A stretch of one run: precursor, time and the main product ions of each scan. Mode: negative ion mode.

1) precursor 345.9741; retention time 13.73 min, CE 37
100.946 100
52.015 11
75.207 11
289.164 11
72.807 11
79.253 9

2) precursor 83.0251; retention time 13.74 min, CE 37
83.025 100
72.238 2
55.238 1

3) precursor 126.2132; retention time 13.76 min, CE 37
126.210 100
66.084 22
53.395 21

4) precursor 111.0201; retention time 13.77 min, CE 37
111.020 100
74.632 25
60.163 21
93.504 19
93.040 18
92.464 18

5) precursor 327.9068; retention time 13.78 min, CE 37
126.905 100

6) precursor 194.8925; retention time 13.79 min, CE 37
126.905 100
194.894 4

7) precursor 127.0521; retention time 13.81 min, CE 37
126.905 100

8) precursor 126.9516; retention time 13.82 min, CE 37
126.905 100
127.048 1

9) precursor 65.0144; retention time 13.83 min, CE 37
65.014 100
64.007 6
65.068 1

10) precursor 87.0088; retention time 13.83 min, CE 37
58.651 100
53.714 86
72.298 85
51.074 84
85.294 84
50.005 79

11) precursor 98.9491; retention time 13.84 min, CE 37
98.949 100
82.954 4

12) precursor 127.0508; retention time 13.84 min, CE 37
126.905 100
127.049 1

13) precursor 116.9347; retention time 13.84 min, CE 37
116.935 100
73.030 69
90.010 35
53.905 5
82.019 5
70.033 4
78.094 4

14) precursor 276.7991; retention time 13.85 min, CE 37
126.905 100
276.799 64

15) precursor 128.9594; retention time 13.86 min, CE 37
57.854 100
125.882 92
56.752 86
124.592 82

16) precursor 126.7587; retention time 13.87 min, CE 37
126.905 100

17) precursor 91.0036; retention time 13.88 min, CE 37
72.336 100
76.226 45
69.283 44
62.760 42
62.358 40

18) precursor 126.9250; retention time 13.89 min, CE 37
126.905 100
127.049 1

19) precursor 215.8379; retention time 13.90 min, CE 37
215.838 100
126.905 54
54.023 2
78.048 2

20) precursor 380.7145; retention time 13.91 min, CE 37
126.905 100
380.715 13

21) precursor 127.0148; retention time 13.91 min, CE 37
126.905 100
127.049 1

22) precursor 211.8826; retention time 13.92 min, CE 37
126.905 100
61.988 4
129.725 3
62.830 3
102.137 3
156.620 3
80.404 3
104.224 3

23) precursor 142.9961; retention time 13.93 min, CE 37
75.009 100
116.026 16
99.939 8

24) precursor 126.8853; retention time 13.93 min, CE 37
126.905 100
127.049 1

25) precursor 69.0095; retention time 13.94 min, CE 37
69.009 100
67.186 3

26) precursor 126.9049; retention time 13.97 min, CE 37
126.905 100
127.048 1

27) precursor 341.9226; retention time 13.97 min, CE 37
126.905 100
72.554 2
160.678 1
117.338 1
78.012 1
194.785 1

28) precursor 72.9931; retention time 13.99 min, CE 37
72.993 100
59.171 27

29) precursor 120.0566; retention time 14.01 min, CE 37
120.057 100
111.351 4
110.706 4
72.358 4
104.615 4
93.686 4
64.260 4
52.927 4
73.517 4

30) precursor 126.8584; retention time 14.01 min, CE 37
126.905 100

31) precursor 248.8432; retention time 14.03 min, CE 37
98.949 100
248.843 16
126.905 11
112.986 4

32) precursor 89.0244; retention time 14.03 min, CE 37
89.024 100
67.073 9
55.956 9

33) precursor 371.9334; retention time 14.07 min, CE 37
126.905 100

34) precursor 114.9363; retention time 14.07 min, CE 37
114.936 100
73.041 4
72.576 3
108.714 2
95.317 2
92.527 2
71.938 2

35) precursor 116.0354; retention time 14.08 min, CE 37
89.015 100
65.014 6
88.981 6
76.920 5

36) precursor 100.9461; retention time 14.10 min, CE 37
100.946 100
84.951 4
57.034 1

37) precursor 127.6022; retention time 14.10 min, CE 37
87.873 100
69.919 98

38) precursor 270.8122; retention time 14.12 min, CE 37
126.905 100
270.813 3

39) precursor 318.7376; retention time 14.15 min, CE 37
318.738 100
126.905 33
73.469 4
68.653 4
174.512 4
191.383 4
116.473 4

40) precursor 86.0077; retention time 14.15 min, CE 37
86.008 100
81.412 25

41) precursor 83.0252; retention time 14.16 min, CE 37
83.025 100
72.232 2
81.121 2
50.631 2
66.266 2
69.348 1
75.694 1

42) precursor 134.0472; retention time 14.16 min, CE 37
134.047 100
107.036 36
92.025 11
120.913 2

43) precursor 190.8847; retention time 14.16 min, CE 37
190.885 100
174.890 36
145.777 3
98.769 3
51.374 2
135.690 2

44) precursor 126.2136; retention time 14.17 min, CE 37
126.213 100
90.547 20
50.816 17

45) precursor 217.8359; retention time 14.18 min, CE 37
217.836 100
126.905 52
128.556 3
90.002 3

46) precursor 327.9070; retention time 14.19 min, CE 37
126.905 100
71.034 1

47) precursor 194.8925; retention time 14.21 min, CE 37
126.905 100
194.893 4
71.635 2

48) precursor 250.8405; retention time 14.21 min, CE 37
100.946 100
250.840 15
126.905 14
235.737 1

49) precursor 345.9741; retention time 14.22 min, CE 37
100.946 100
106.511 12
266.246 12
105.100 11
61.739 11
145.382 10

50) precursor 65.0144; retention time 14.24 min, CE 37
65.014 100
64.007 6

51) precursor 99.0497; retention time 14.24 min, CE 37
82.954 100

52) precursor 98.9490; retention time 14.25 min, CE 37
98.949 100
82.954 4
71.103 1

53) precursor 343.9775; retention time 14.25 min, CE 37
98.949 100
72.355 11
126.905 7
83.671 5
227.143 5
57.818 5
80.589 4

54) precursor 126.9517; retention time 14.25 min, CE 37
126.905 100

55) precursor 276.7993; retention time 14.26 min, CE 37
126.905 100
276.799 82

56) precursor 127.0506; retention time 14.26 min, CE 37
126.905 100
127.049 1

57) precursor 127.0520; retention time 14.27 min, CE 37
126.905 100
127.049 1

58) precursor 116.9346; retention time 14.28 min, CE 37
116.935 100
73.029 61
90.010 27

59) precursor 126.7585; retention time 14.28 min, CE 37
126.905 100

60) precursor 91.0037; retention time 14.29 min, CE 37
72.734 100
50.003 99
77.647 73
62.588 73
54.770 62

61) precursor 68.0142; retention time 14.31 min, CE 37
68.014 100
50.003 85

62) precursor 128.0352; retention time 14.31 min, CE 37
128.036 100
82.973 8
73.637 7

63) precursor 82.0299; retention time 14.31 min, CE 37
82.030 100
79.130 17
56.267 16

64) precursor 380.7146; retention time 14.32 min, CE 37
126.905 100
380.715 13

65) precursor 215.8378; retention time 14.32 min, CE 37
215.838 100
126.905 56
72.775 2
53.758 2
65.095 2
50.317 2
62.371 2
50.359 2

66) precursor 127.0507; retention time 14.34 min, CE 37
126.905 100
127.049 1

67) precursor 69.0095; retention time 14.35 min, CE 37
69.009 100
60.107 2

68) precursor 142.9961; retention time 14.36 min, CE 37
75.009 100
116.025 12
59.014 9

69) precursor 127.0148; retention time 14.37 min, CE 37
126.905 100

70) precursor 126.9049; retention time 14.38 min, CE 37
126.905 100

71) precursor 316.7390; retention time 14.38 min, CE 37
316.740 100
126.905 21
112.986 8
119.014 2

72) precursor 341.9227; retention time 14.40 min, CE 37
126.905 100
71.051 10
120.112 2
188.170 2
277.993 1

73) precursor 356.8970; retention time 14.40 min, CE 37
126.905 100
72.550 3
252.310 2
69.584 2

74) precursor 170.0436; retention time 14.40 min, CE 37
102.056 100
170.047 9
92.749 6
125.408 5
51.755 5
56.273 5
66.852 4

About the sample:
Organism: Mus musculus
Acquired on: Thermo Q Exactive Plus Orbitrap
Preparation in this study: Hepatocytes extracted on dry ice with 80:20 methanol:water, dried, reconstituted in acetonitrile:methanol:water; mixed mode HILICpak VT50 2D column, Q Exactive Plus, negative ESI, full MS 65-975 m/z.
Time: 60 min after glutamine
Material: primary hepatocytes
Genotype: GLS2 knockout
Treatment: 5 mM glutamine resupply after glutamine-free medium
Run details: chromatography: Other; HILICpak VT50 2D column (150 mm x 2.0 mm, 5 µm particle size, Shodex, Japan)
Study: GLS2KO vs WT mouse hepatocytes
Accession: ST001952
